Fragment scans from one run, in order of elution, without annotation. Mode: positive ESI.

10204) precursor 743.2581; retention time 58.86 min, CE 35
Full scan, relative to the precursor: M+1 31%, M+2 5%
{725.3640 [100] / 595.3253 [34] / 613.3402 [31] / 724.5531 [26] / 667.4656 [13] / 577.3804 [9] / 612.5659 [6] / 594.3052 [4] / 649.5131 [4] / 509.3435 [3] / 433.2709 [3] / 519.3116 [3] / 491.3228 [3] / 439.4055 [3] / 573.4643 [2] / 569.4700 [2] / 437.2287 [2] / 483.3903 [2]}

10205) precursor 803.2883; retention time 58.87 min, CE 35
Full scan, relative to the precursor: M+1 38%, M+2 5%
{655.3972 [100] / 785.4440 [93] / 784.5842 [50] / 673.4220 [38] / 654.3823 [26] / 672.4622 [17] / 579.4337 [9] / 709.3587 [8] / 727.4370 [8] / 597.4439 [7] / 578.7491 [7] / 381.3134 [6] / 726.4426 [5] / 551.3773 [4] / 637.4903 [4] / 596.4839 [4] / 275.2226 [3] / 511.3492 [3]}

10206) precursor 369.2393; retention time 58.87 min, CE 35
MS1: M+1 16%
{263.1364 [100] / 351.2653 [92] / 295.2239 [78] / 337.3019 [53] / 169.0764 [22] / 185.1870 [13] / 249.2657 [12] / 319.3097 [9] / 340.3452 [8] / 223.2115 [8] / 195.1584 [7] / 277.2090 [7] / 309.1938 [7] / 142.9687 [6] / 221.2374 [5] / 153.0238 [5] / 245.2020 [5] / 275.2876 [4]}

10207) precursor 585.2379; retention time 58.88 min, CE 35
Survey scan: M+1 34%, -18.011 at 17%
{437.3146 [100] / 567.3301 [31] / 455.2977 [20] / 436.4705 [15] / 509.4501 [14] / 566.5328 [7] / 277.2392 [6] / 275.2237 [6] / 351.1013 [5] / 309.2545 [4] / 508.2938 [4] / 419.2992 [3] / 181.0185 [2]}

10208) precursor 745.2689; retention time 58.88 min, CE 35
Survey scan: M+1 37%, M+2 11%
{726.3449 [100] / 727.4031 [77] / 597.3854 [70] / 596.4535 [43] / 614.3129 [30] / 615.3463 [26] / 579.4534 [12] / 578.3221 [11] / 595.5652 [11] / 668.3283 [10] / 613.4290 [9] / 397.3268 [8] / 379.1981 [6] / 669.5126 [6] / 275.2032 [5] / 569.3825 [5] / 567.4537 [4] / 708.3679 [4]}

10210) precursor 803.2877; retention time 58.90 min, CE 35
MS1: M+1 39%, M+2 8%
{655.3751 [100] / 785.3959 [99] / 673.4068 [43] / 784.4000 [35] / 654.3400 [25] / 579.4036 [16] / 672.5012 [14] / 597.3090 [10] / 709.4352 [8] / 671.7968 [7] / 727.4265 [6] / 637.3518 [6] / 726.3872 [5] / 511.3223 [4] / 381.2435 [4] / 551.2704 [4] / 708.4394 [4] / 578.3384 [3]}

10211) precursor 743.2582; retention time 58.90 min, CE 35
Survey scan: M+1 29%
{725.3394 [100] / 613.2910 [54] / 595.3502 [47] / 724.4996 [23] / 667.3639 [18] / 577.3919 [11] / 594.4928 [5] / 649.4459 [5] / 433.2937 [5] / 509.1193 [4] / 569.3483 [4] / 519.4047 [4] / 437.3129 [3] / 567.3848 [3] / 483.3524 [3] / 707.3919 [3] / 439.3760 [3] / 415.3353 [3]}

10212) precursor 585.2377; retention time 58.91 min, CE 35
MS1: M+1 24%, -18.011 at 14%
{437.3244 [100] / 567.3251 [22] / 455.3321 [19] / 436.4861 [13] / 509.4297 [12] / 277.1205 [7] / 566.5046 [6] / 309.0848 [4] / 454.4452 [4] / 351.2579 [4] / 326.9220 [3] / 419.1844 [3] / 181.0273 [3] / 275.2255 [3] / 508.5535 [3] / 301.2491 [2]}

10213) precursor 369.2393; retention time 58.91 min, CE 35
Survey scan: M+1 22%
{263.1580 [100] / 295.1816 [93] / 351.2577 [73] / 337.2637 [54] / 169.1103 [23] / 249.2606 [17] / 185.1925 [14] / 350.2500 [10] / 340.3730 [10] / 319.3052 [9] / 223.0264 [7] / 221.0840 [6] / 341.3972 [6] / 277.2393 [6] / 327.3420 [6] / 245.2235 [5] / 110.9790 [5] / 195.1881 [5]}

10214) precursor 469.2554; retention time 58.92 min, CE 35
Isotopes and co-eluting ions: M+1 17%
{451.2960 [100] / 319.2162 [27] / 291.2626 [19] / 367.2200 [11] / 301.2935 [9] / 217.1983 [3] / 433.3575 [2]}

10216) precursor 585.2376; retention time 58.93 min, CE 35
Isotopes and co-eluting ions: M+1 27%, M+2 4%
{437.3055 [100] / 455.2396 [18] / 567.3599 [18] / 509.4539 [10] / 436.3815 [9] / 277.1789 [6] / 309.2312 [5] / 454.3325 [5] / 566.4634 [4] / 508.8276 [4] / 351.2468 [3] / 327.1755 [3] / 275.2259 [3] / 419.2869 [3] / 180.9361 [2] / 311.2286 [2]}

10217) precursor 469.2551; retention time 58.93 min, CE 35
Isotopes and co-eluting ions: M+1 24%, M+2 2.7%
{451.2994 [100] / 319.1793 [27] / 291.1950 [20] / 367.1622 [10] / 301.2205 [10] / 217.2166 [4]}

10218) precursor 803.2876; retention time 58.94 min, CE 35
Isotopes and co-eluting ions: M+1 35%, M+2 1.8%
{655.3787 [100] / 785.4052 [93] / 673.3718 [45] / 784.3800 [32] / 654.4068 [28] / 672.3397 [19] / 579.3614 [12] / 597.3130 [11] / 709.3596 [6] / 727.4345 [6] / 637.5316 [6] / 381.3101 [6] / 551.2989 [5] / 578.3912 [5] / 726.3102 [4] / 596.3120 [4] / 275.2186 [4] / 511.3455 [3]}

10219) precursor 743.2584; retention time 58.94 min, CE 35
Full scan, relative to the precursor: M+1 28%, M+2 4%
{725.5046 [100] / 613.3381 [78] / 595.3651 [61] / 724.8518 [58] / 667.4484 [21] / 577.3528 [21] / 649.4362 [14] / 612.3593 [11] / 594.7056 [11] / 519.2979 [9] / 433.2571 [9] / 559.3975 [6] / 483.3256 [6] / 707.3824 [6] / 491.2876 [6] / 439.3489 [5] / 666.7355 [5] / 437.3326 [4]}

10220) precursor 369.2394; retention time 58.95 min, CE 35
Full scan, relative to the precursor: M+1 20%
{263.1881 [100] / 351.3315 [91] / 295.1730 [79] / 337.3621 [46] / 169.0690 [25] / 327.3286 [14] / 249.2000 [13] / 185.1911 [10] / 326.3443 [9] / 323.2798 [8] / 319.3944 [7] / 309.3366 [7] / 195.2288 [6] / 341.4218 [6] / 336.6855 [6] / 221.0126 [5] / 153.0222 [5] / 227.1834 [5]}

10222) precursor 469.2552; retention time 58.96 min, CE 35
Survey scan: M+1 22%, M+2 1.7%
{451.3044 [100] / 319.3054 [26] / 291.1897 [21] / 367.2569 [9] / 301.3480 [7] / 217.2039 [4]}

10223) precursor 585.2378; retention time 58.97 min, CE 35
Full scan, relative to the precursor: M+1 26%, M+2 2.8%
{437.2630 [100] / 567.2795 [15] / 455.3243 [12] / 509.4235 [10] / 454.6796 [9] / 436.2557 [9] / 309.1209 [6] / 327.2018 [6] / 277.1623 [4] / 351.1810 [4] / 419.2664 [3] / 566.2503 [3]}

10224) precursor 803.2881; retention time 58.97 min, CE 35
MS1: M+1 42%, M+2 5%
{785.4103 [100] / 655.3803 [97] / 673.3810 [63] / 784.4133 [32] / 654.4066 [28] / 672.3409 [22] / 579.3055 [16] / 597.3641 [12] / 709.3976 [10] / 727.4356 [9] / 381.1569 [5] / 551.4464 [5] / 596.3674 [3] / 455.2933 [3] / 726.3054 [3] / 511.2413 [3] / 561.3190 [3] / 637.4718 [3]}

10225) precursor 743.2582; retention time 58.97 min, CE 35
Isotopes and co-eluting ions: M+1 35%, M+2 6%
{725.3712 [100] / 595.3531 [69] / 613.2672 [60] / 667.4305 [29] / 724.5862 [28] / 577.3169 [21] / 519.1761 [9] / 594.4311 [9] / 649.3807 [8] / 573.2179 [8] / 707.4431 [6] / 491.4184 [5] / 569.2438 [5] / 433.3680 [5] / 415.2826 [5] / 483.3840 [5] / 509.2407 [4] / 559.4254 [4]}

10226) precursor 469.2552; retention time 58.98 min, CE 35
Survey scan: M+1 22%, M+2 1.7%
{451.3478 [100] / 319.2141 [34] / 291.2294 [24] / 452.3572 [22] / 367.1638 [13] / 301.2686 [12] / 320.3494 [7] / 217.1164 [5] / 292.2355 [5] / 329.2709 [2] / 368.2971 [2] / 302.3513 [2] / 263.2312 [2] / 273.2801 [2]}

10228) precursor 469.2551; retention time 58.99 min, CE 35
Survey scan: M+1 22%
{451.3289 [100] / 319.2825 [28] / 291.1834 [19] / 367.2652 [10] / 301.2653 [8] / 217.2198 [4] / 329.2242 [2]}

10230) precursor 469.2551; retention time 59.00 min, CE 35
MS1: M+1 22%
{451.3247 [100] / 319.2310 [36] / 291.2095 [26] / 452.3655 [25] / 367.2159 [17] / 301.2774 [16] / 320.2993 [7] / 217.1107 [6] / 292.2939 [6] / 302.3306 [4] / 329.1216 [4] / 368.2712 [3] / 273.3019 [3] / 263.2873 [2] / 433.3031 [2] / 189.1647 [2]}

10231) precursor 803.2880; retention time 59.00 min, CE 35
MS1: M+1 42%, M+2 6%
{655.3936 [100] / 785.4117 [94] / 673.3718 [70] / 784.4947 [45] / 654.3931 [28] / 672.3555 [27] / 579.3994 [17] / 597.3945 [14] / 727.4678 [10] / 709.3823 [9] / 726.4835 [7] / 455.3331 [6] / 637.4747 [6] / 511.2134 [5] / 767.3986 [5] / 596.4985 [5] / 381.3431 [4] / 578.5839 [4]}

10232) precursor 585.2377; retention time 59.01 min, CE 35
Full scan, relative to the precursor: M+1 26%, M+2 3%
{437.2576 [100] / 438.3561 [26] / 455.1928 [19] / 567.3514 [17] / 309.1079 [11] / 327.0888 [10] / 509.3033 [10] / 277.1231 [8] / 456.3068 [4] / 568.3077 [4] / 351.2382 [3] / 510.4010 [3]}

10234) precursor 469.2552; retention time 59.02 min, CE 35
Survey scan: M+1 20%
{451.3772 [100] / 319.1723 [30] / 291.2194 [19] / 301.2499 [10] / 367.1826 [9] / 217.1825 [4]}

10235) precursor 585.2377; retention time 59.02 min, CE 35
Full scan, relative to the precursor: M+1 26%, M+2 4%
{437.2327 [100] / 567.4097 [17] / 455.3746 [13] / 309.1663 [12] / 509.3190 [11] / 327.1161 [10] / 454.6766 [5] / 277.1913 [4] / 351.2153 [4] / 179.0755 [3] / 291.0538 [3] / 566.4783 [3]}

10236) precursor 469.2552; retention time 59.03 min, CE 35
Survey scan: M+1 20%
{451.3517 [100] / 319.2259 [35] / 291.2151 [23] / 452.3740 [18] / 301.2338 [15] / 367.2230 [13] / 217.2120 [6] / 320.3026 [6] / 292.2229 [4] / 302.2791 [3] / 329.2032 [3] / 207.2512 [2] / 273.2711 [2] / 368.1974 [2] / 263.2802 [2] / 161.0480 [2] / 189.1112 [2]}

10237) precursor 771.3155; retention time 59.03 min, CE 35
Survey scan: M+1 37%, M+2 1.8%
{753.4953 [100] / 605.4319 [70] / 623.4114 [63] / 349.2343 [19] / 641.3420 [17] / 475.4607 [16] / 479.3682 [14] / 752.3492 [14] / 622.5700 [14] / 604.5302 [12] / 709.5777 [10] / 735.4761 [9] / 331.3231 [9] / 405.3450 [8] / 493.4160 [7] / 640.4728 [6] / 383.3061 [5] / 279.2788 [5]}

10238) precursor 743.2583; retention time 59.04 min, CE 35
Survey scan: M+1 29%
{725.3630 [100] / 595.2524 [92] / 613.3182 [45] / 667.3196 [29] / 724.6009 [27] / 577.4665 [21] / 519.2256 [13] / 649.4686 [12] / 483.3071 [7] / 612.3828 [7] / 559.2540 [7] / 433.2239 [6] / 707.3453 [6] / 509.4030 [4] / 491.3456 [4] / 573.2675 [4] / 415.4254 [4] / 569.4236 [3]}

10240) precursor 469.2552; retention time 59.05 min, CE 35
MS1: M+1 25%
{451.3113 [100] / 319.2483 [30] / 291.1692 [19] / 367.3127 [9] / 301.2303 [9] / 217.1326 [4] / 263.2704 [2] / 329.1832 [2]}

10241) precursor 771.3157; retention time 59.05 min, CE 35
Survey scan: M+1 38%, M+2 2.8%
{753.4492 [100] / 605.3986 [79] / 623.4042 [70] / 752.6647 [22] / 349.2006 [21] / 641.2896 [17] / 479.3333 [16] / 475.3130 [16] / 622.5376 [14] / 604.5543 [12] / 709.6018 [11] / 493.3663 [10] / 331.2621 [9] / 383.2750 [8] / 279.2105 [8] / 735.5268 [6] / 348.4272 [6] / 457.2764 [6]}

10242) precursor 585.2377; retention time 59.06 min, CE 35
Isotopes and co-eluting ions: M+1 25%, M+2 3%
{437.3221 [100] / 567.4051 [23] / 309.1371 [20] / 326.9670 [19] / 455.3044 [16] / 509.4625 [12] / 436.2334 [8] / 566.6846 [7] / 277.0924 [6] / 308.2576 [4] / 351.1330 [3] / 291.2137 [3] / 454.2986 [3] / 179.0757 [3] / 275.1955 [2] / 419.3216 [2]}

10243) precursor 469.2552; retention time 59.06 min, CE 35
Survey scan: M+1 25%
{451.3551 [100] / 319.2193 [36] / 452.3673 [36] / 291.1922 [26] / 301.2418 [16] / 367.1927 [15] / 320.3414 [10] / 217.1806 [7] / 292.2821 [7] / 329.2039 [5] / 368.2103 [4] / 302.3374 [4] / 263.2321 [3] / 273.2697 [3] / 189.2199 [2] / 151.0672 [2]}

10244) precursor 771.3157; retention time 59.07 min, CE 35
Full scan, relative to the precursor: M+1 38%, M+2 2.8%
{753.4276 [100] / 623.3934 [79] / 605.4185 [72] / 754.4222 [25] / 641.3052 [20] / 479.2672 [19] / 349.2145 [19] / 475.2830 [16] / 331.1614 [11] / 624.3717 [11] / 493.3632 [10] / 606.5336 [9] / 709.5443 [9] / 735.4703 [9] / 383.2327 [7] / 279.1354 [7] / 457.4174 [6] / 587.3948 [5]}

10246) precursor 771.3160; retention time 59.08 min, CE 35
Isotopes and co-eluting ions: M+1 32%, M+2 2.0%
{753.4501 [100] / 605.3929 [72] / 623.4573 [64] / 622.7952 [24] / 475.3353 [20] / 752.5186 [19] / 479.3798 [17] / 349.2446 [16] / 641.4091 [15] / 709.6098 [10] / 331.2488 [10] / 604.4068 [9] / 493.5400 [9] / 405.2501 [8] / 735.3102 [8] / 383.2736 [7] / 279.2382 [7] / 587.4586 [6]}

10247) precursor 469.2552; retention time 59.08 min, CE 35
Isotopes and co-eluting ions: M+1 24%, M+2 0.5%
{451.3147 [100] / 319.2875 [26] / 291.2112 [19] / 367.2059 [9] / 301.2700 [7] / 217.1877 [4]}

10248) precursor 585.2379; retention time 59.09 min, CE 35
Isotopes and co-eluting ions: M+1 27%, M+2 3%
{437.2572 [100] / 567.3194 [29] / 309.1099 [28] / 326.9851 [28] / 455.2843 [15] / 509.3636 [12] / 277.1620 [7] / 566.5275 [6] / 179.0484 [5] / 291.1799 [5] / 308.2991 [4] / 275.2301 [4] / 351.2418 [3] / 181.0445 [2]}

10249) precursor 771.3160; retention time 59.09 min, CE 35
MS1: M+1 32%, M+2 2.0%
{753.4254 [100] / 623.3993 [80] / 605.4030 [76] / 641.2879 [21] / 349.2314 [20] / 479.2838 [18] / 754.4969 [18] / 475.3238 [16] / 709.5007 [12] / 624.4561 [11] / 331.2859 [11] / 606.4223 [10] / 493.3185 [9] / 279.1762 [8] / 735.4600 [7] / 383.1926 [7] / 405.2460 [7] / 587.4351 [5]}

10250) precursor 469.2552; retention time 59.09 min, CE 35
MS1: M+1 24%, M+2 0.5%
{451.3485 [100] / 319.2303 [35] / 452.3395 [28] / 291.2519 [23] / 301.2715 [15] / 367.2099 [15] / 320.3274 [6] / 217.1548 [6] / 292.3123 [6] / 368.2422 [4] / 329.2207 [3] / 302.2787 [3] / 273.3356 [3] / 263.1849 [2] / 189.1254 [2]}

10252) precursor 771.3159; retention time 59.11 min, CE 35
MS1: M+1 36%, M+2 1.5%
{753.4008 [100] / 605.4866 [66] / 623.4157 [60] / 349.2691 [19] / 479.3047 [15] / 475.3261 [13] / 641.4957 [13] / 709.5320 [10] / 331.2578 [10] / 622.5583 [9] / 604.6878 [8] / 735.6079 [6] / 405.4135 [6] / 493.4067 [6] / 279.2390 [6] / 383.2288 [6] / 587.4304 [5] / 640.8156 [4]}

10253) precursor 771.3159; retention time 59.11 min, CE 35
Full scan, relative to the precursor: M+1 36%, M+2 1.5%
{753.4171 [100] / 623.3661 [81] / 605.3920 [74] / 754.3973 [29] / 641.2521 [21] / 349.2214 [18] / 479.3016 [18] / 606.3961 [17] / 624.4164 [16] / 475.4073 [16] / 709.4565 [11] / 331.1530 [10] / 383.2659 [9] / 493.3180 [9] / 735.4720 [7] / 279.2592 [6] / 405.3253 [5] / 587.4138 [5]}

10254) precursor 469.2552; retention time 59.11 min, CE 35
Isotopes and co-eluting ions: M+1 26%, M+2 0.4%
{451.2901 [100] / 319.2566 [32] / 291.2527 [18] / 367.1573 [10] / 301.3513 [9] / 217.1997 [3] / 273.2917 [2] / 329.0963 [2]}

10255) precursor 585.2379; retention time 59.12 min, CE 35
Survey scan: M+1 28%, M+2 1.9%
{437.3178 [100] / 309.1908 [62] / 567.2741 [46] / 327.0508 [44] / 455.2450 [23] / 509.4844 [13] / 290.9481 [11] / 179.0324 [10] / 436.2666 [10] / 277.1457 [7] / 566.2692 [6] / 454.4002 [5] / 326.0461 [5] / 351.2488 [5] / 308.0843 [5] / 275.2332 [4] / 508.8694 [4] / 419.2867 [3]}

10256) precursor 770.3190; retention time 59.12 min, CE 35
{752.4821 [100] / 604.4069 [83] / 622.4781 [71] / 621.8199 [26] / 623.4246 [24] / 478.3340 [23] / 605.3865 [23] / 751.6201 [22] / 348.2713 [20] / 708.5049 [16] / 475.3688 [14] / 640.4482 [11] / 603.4144 [10] / 734.1522 [9] / 330.1593 [9] / 382.3159 [8] / 477.5261 [8] / 492.4424 [7]}

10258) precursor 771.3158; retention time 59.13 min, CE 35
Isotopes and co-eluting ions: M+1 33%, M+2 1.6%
{753.5675 [100] / 605.3806 [99] / 623.3990 [92] / 752.8721 [38] / 349.3025 [24] / 475.4047 [20] / 479.3834 [19] / 641.3397 [16] / 331.2621 [14] / 709.5937 [13] / 493.3100 [12] / 279.1365 [11] / 622.5300 [9] / 735.5510 [9] / 457.3107 [8] / 405.3538 [6] / 383.2858 [6] / 587.4140 [6]}

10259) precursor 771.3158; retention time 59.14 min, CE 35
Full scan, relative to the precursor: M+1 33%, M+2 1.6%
{753.4398 [100] / 623.4175 [77] / 605.4225 [70] / 754.5131 [25] / 349.1893 [23] / 479.1995 [17] / 641.2976 [16] / 475.3627 [15] / 606.4042 [13] / 624.3546 [13] / 709.4706 [12] / 493.3858 [9] / 735.4606 [9] / 383.2727 [8] / 405.3939 [8] / 331.2346 [7] / 279.1851 [6] / 587.4360 [5]}

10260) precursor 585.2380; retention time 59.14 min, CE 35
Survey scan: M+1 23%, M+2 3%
{437.3378 [100] / 309.0469 [80] / 567.3428 [72] / 327.1842 [70] / 179.0698 [20] / 455.4095 [17] / 509.3552 [16] / 566.4924 [15] / 291.2193 [14] / 454.8030 [13] / 326.2298 [13] / 308.2971 [12] / 436.2808 [11] / 277.2058 [7] / 351.3328 [6] / 275.2875 [4] / 549.4024 [3] / 541.5950 [3]}

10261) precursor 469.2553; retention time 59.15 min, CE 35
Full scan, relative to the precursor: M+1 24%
{451.3166 [100] / 319.2061 [28] / 291.1902 [19] / 367.1817 [10] / 217.2161 [5] / 329.1283 [2]}

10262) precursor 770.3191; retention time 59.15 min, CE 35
{752.4708 [100] / 622.4348 [83] / 604.4162 [80] / 751.6583 [36] / 478.2587 [33] / 605.4560 [29] / 623.4283 [22] / 348.2566 [19] / 708.5496 [14] / 640.4437 [14] / 475.4167 [12] / 603.3496 [12] / 621.3997 [11] / 734.4623 [11] / 405.3571 [8] / 493.3641 [8] / 382.1778 [8] / 492.3198 [8]}

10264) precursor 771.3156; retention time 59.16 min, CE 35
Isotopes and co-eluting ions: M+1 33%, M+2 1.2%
{753.4244 [100] / 623.3152 [83] / 605.3583 [83] / 641.3723 [20] / 349.2322 [20] / 475.4146 [18] / 479.3177 [16] / 752.6307 [14] / 709.4996 [14] / 331.2668 [11] / 735.3600 [10] / 493.4457 [10] / 279.1782 [8] / 383.2666 [7] / 345.3075 [6] / 405.3410 [6] / 587.5068 [6] / 457.4519 [5]}

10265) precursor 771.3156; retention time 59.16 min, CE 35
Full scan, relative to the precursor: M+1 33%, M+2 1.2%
{753.4297 [100] / 623.3634 [80] / 605.4004 [75] / 349.2064 [24] / 641.3158 [21] / 479.3164 [20] / 754.5347 [16] / 475.3372 [16] / 493.3694 [12] / 709.4499 [10] / 331.2145 [9] / 606.4783 [9] / 735.4511 [9] / 624.3918 [9] / 279.2197 [7] / 383.2193 [7] / 587.3325 [7] / 405.3899 [6]}

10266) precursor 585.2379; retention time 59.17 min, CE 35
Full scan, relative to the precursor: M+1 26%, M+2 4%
{309.0836 [100] / 437.2396 [87] / 567.1964 [85] / 327.1542 [85] / 455.1518 [30] / 178.9944 [26] / 291.1898 [16] / 509.4331 [14] / 326.3747 [13] / 308.0387 [12] / 277.0947 [7] / 541.3188 [7] / 275.2232 [5] / 549.3946 [4] / 351.3422 [3] / 290.3195 [3] / 491.3281 [3] / 301.3674 [2]}

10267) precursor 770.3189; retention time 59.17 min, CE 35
{752.5167 [100] / 604.2775 [94] / 622.3659 [80] / 751.9025 [54] / 478.1674 [30] / 623.4778 [29] / 640.2751 [25] / 605.5043 [23] / 348.1702 [23] / 708.5344 [17] / 474.3755 [16] / 621.6723 [14] / 475.3455 [13] / 330.1359 [13] / 734.4304 [12] / 382.2324 [11] / 492.3627 [10] / 493.2531 [8]}

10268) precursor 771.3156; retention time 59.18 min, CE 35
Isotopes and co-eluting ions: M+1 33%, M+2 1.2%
{754.3835 [100] / 624.4400 [65] / 606.3982 [63] / 642.3129 [17] / 623.4926 [16] / 755.4337 [14] / 349.2007 [14] / 710.5186 [12] / 479.2791 [11] / 476.3661 [11] / 605.3793 [11] / 480.2993 [10] / 350.2375 [7] / 331.2231 [7] / 736.4277 [7] / 494.3783 [6] / 607.4424 [6] / 625.4319 [6]}

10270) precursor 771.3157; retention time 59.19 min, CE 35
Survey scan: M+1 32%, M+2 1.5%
{753.3669 [100] / 605.3434 [68] / 623.5144 [63] / 479.3275 [16] / 349.2384 [15] / 475.3084 [14] / 641.3428 [12] / 735.4449 [9] / 709.5999 [9] / 622.6264 [8] / 493.4409 [7] / 279.2300 [6] / 587.2652 [6] / 331.2369 [6] / 345.3005 [5] / 261.1841 [5] / 383.3065 [5] / 405.3283 [5]}

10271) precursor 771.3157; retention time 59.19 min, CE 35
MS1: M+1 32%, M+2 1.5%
{753.4208 [100] / 623.3874 [71] / 605.4145 [71] / 754.5017 [27] / 349.2098 [21] / 479.2672 [20] / 641.2450 [19] / 475.3337 [16] / 606.4069 [13] / 624.4821 [12] / 709.5047 [11] / 331.1472 [11] / 383.3237 [8] / 493.3741 [8] / 735.4169 [7] / 279.1399 [7] / 587.4094 [7] / 405.4040 [6]}

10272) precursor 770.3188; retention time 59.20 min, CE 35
{752.4407 [100] / 604.3763 [79] / 622.4256 [73] / 623.3536 [25] / 751.5508 [25] / 605.4114 [22] / 478.3374 [21] / 640.3978 [20] / 348.2488 [20] / 708.4238 [13] / 621.4788 [12] / 474.3215 [11] / 475.4117 [11] / 330.2154 [8] / 317.2028 [8] / 492.3085 [7] / 586.5015 [7] / 734.4863 [7]}

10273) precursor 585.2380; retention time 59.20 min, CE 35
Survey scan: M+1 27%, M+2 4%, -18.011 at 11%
{309.1118 [100] / 327.1443 [70] / 567.3123 [60] / 437.4512 [38] / 179.0340 [20] / 455.2783 [19] / 326.2361 [16] / 308.3524 [13] / 291.2410 [13] / 436.8091 [13] / 566.5298 [12] / 509.3038 [12] / 541.4690 [8] / 275.2593 [5] / 301.1859 [4] / 277.2184 [3] / 419.4222 [3] / 549.3763 [2]}

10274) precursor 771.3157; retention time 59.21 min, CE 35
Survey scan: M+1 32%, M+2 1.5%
{754.4332 [100] / 624.3679 [65] / 606.4550 [62] / 755.4495 [19] / 642.3568 [18] / 605.5485 [13] / 349.2219 [12] / 625.4657 [12] / 476.3567 [11] / 623.3467 [11] / 710.4465 [11] / 480.2997 [9] / 479.3176 [9] / 607.5302 [8] / 494.4216 [7] / 736.4482 [7] / 350.2219 [7] / 279.1192 [6]}

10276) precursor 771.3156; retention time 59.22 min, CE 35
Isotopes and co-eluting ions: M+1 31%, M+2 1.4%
{623.2940 [100] / 753.4797 [98] / 605.3608 [95] / 752.8669 [35] / 349.3005 [22] / 479.3492 [22] / 641.3156 [21] / 475.4534 [14] / 493.3789 [12] / 331.2446 [12] / 709.6861 [11] / 735.5529 [10] / 383.2824 [9] / 405.4274 [8] / 457.3657 [6] / 279.0540 [6] / 587.4354 [5] / 708.9906 [5]}

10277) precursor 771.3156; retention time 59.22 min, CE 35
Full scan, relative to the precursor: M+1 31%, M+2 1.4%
{753.4394 [100] / 623.3972 [81] / 605.4338 [78] / 754.5532 [57] / 606.5003 [33] / 624.3513 [25] / 349.1837 [24] / 641.2982 [24] / 479.2373 [22] / 475.3151 [16] / 331.3015 [14] / 383.3017 [9] / 493.4669 [9] / 709.6218 [9] / 735.4700 [8] / 279.2691 [7] / 476.3495 [7] / 642.3250 [7]}

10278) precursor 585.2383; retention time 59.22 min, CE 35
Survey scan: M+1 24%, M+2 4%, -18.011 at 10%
{309.1082 [100] / 327.1664 [85] / 437.1763 [58] / 567.3576 [53] / 179.0650 [19] / 455.3660 [18] / 566.6331 [16] / 291.1960 [16] / 326.0593 [16] / 509.3553 [12] / 541.3672 [12] / 275.2061 [7] / 277.0700 [5] / 549.2416 [3] / 290.1652 [3] / 491.1419 [3] / 351.1566 [2] / 301.2369 [2]}

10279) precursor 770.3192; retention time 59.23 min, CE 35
{752.4662 [100] / 604.3691 [80] / 622.4299 [71] / 605.5264 [29] / 751.6395 [29] / 623.4179 [24] / 348.2531 [21] / 640.2122 [20] / 478.5119 [16] / 474.4225 [14] / 708.6647 [12] / 734.4213 [12] / 475.4777 [11] / 405.3628 [9] / 330.3815 [9] / 477.9055 [9] / 492.4198 [8] / 621.5593 [7]}

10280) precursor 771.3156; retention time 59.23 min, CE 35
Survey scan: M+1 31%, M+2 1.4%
{754.3767 [100] / 606.4212 [67] / 624.4332 [62] / 349.2375 [17] / 642.3714 [17] / 623.5002 [16] / 755.4819 [14] / 605.3895 [11] / 476.3191 [11] / 710.5407 [10] / 480.3005 [9] / 736.4200 [9] / 479.3614 [8] / 350.2201 [8] / 607.4523 [7] / 625.5469 [7] / 494.3953 [7] / 331.2242 [7]}

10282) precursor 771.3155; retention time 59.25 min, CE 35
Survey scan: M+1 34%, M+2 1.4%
{753.3345 [100] / 605.3029 [62] / 623.4139 [58] / 641.2708 [16] / 349.2657 [14] / 475.3692 [14] / 479.3513 [11] / 331.1794 [10] / 493.4287 [9] / 709.5490 [9] / 279.2184 [7] / 735.4855 [6] / 457.3088 [6] / 622.6589 [6] / 383.3001 [6] / 345.1837 [5] / 405.2841 [5] / 587.4252 [4]}

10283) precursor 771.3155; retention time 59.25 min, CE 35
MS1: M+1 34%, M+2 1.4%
{753.4083 [100] / 623.3708 [74] / 605.3798 [69] / 479.2852 [21] / 641.3266 [20] / 349.1115 [19] / 754.4226 [17] / 475.3518 [16] / 606.4893 [11] / 624.3883 [10] / 709.4955 [10] / 493.3459 [10] / 331.2216 [8] / 735.4642 [8] / 383.2984 [7] / 279.1863 [7] / 405.2814 [6] / 587.3363 [5]}

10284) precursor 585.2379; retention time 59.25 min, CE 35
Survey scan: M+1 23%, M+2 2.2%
{309.0862 [100] / 327.0935 [83] / 567.3337 [58] / 437.2352 [55] / 455.2168 [27] / 179.0057 [21] / 291.1545 [18] / 308.2432 [17] / 509.3124 [15] / 326.0705 [12] / 541.4338 [10] / 566.3323 [10] / 275.1835 [8] / 277.2351 [4] / 549.4390 [4] / 311.2607 [3] / 419.3436 [3] / 290.3467 [2]}

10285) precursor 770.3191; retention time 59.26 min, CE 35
{752.4070 [100] / 622.3605 [73] / 604.4288 [60] / 640.3156 [19] / 478.2449 [17] / 605.5089 [17] / 623.4773 [17] / 751.4268 [16] / 348.3273 [13] / 708.6477 [11] / 475.4457 [9] / 734.5040 [9] / 474.6569 [7] / 382.3356 [7] / 330.3054 [7] / 405.3773 [7] / 493.3849 [7] / 586.4624 [6]}

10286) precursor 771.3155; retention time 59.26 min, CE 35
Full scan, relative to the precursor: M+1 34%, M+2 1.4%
{754.4318 [100] / 624.4348 [61] / 606.3822 [58] / 623.6661 [18] / 642.2916 [17] / 755.4559 [15] / 605.4354 [12] / 349.2325 [11] / 476.3449 [11] / 710.4843 [11] / 480.2851 [10] / 479.3134 [10] / 607.3856 [8] / 736.4234 [8] / 494.3886 [7] / 331.2402 [7] / 625.4609 [7] / 350.2445 [7]}

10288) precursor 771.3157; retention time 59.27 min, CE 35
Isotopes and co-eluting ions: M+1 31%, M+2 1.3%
{753.5131 [100] / 623.4043 [77] / 605.4366 [75] / 349.1124 [20] / 479.2861 [19] / 475.2842 [16] / 709.4570 [15] / 641.4476 [13] / 752.6882 [12] / 331.2610 [10] / 622.6163 [9] / 493.2588 [9] / 383.1809 [8] / 604.5584 [7] / 279.2325 [6] / 640.8059 [6] / 735.6367 [6] / 405.3611 [6]}

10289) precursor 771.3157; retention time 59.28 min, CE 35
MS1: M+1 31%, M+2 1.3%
{753.4540 [100] / 623.4146 [77] / 605.4469 [76] / 754.4996 [29] / 479.2946 [21] / 641.3068 [21] / 349.2482 [19] / 475.4446 [16] / 624.4190 [15] / 606.4686 [15] / 709.5898 [10] / 331.2610 [10] / 493.3456 [9] / 735.4439 [8] / 383.2154 [8] / 405.3463 [8] / 279.2545 [7] / 587.3829 [5]}

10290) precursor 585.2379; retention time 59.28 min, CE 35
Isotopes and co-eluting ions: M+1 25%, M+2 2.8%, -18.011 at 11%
{309.1144 [100] / 327.1760 [87] / 567.4225 [61] / 437.3196 [60] / 455.3381 [29] / 179.0736 [25] / 291.2095 [18] / 541.4634 [15] / 509.2603 [15] / 566.6436 [15] / 326.1747 [13] / 308.2379 [13] / 454.2858 [7] / 275.1736 [6] / 419.3062 [6] / 277.1000 [5] / 311.1305 [4] / 301.1772 [4]}

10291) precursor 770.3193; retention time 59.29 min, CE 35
{752.5152 [100] / 604.4510 [86] / 622.4185 [76] / 751.7997 [42] / 605.5403 [29] / 478.4257 [27] / 623.4997 [25] / 348.2733 [24] / 640.3648 [20] / 708.5226 [18] / 475.4371 [15] / 330.2293 [14] / 621.5189 [13] / 474.4105 [10] / 734.5620 [10] / 586.3823 [9] / 492.4294 [8] / 603.4593 [8]}

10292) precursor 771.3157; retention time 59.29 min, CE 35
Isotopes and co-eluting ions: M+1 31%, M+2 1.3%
{754.4005 [100] / 624.4295 [60] / 606.4349 [57] / 642.3515 [18] / 605.6296 [18] / 623.5419 [16] / 755.4293 [13] / 349.2149 [13] / 480.2897 [11] / 476.3404 [11] / 710.5464 [10] / 479.2805 [9] / 736.4399 [9] / 350.2287 [8] / 494.3651 [8] / 625.3761 [7] / 607.5102 [6] / 331.2137 [6]}

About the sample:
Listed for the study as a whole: Petroselinum crispum, blank sample
Acquired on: LTQ-FT (Thermo Fisher Scientific)
This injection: organism: Petroselinum crispum; treatment: cultivation shelf grown, 15N labeled; cultivar: Paramount
Data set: LC-MS analysis of parsley
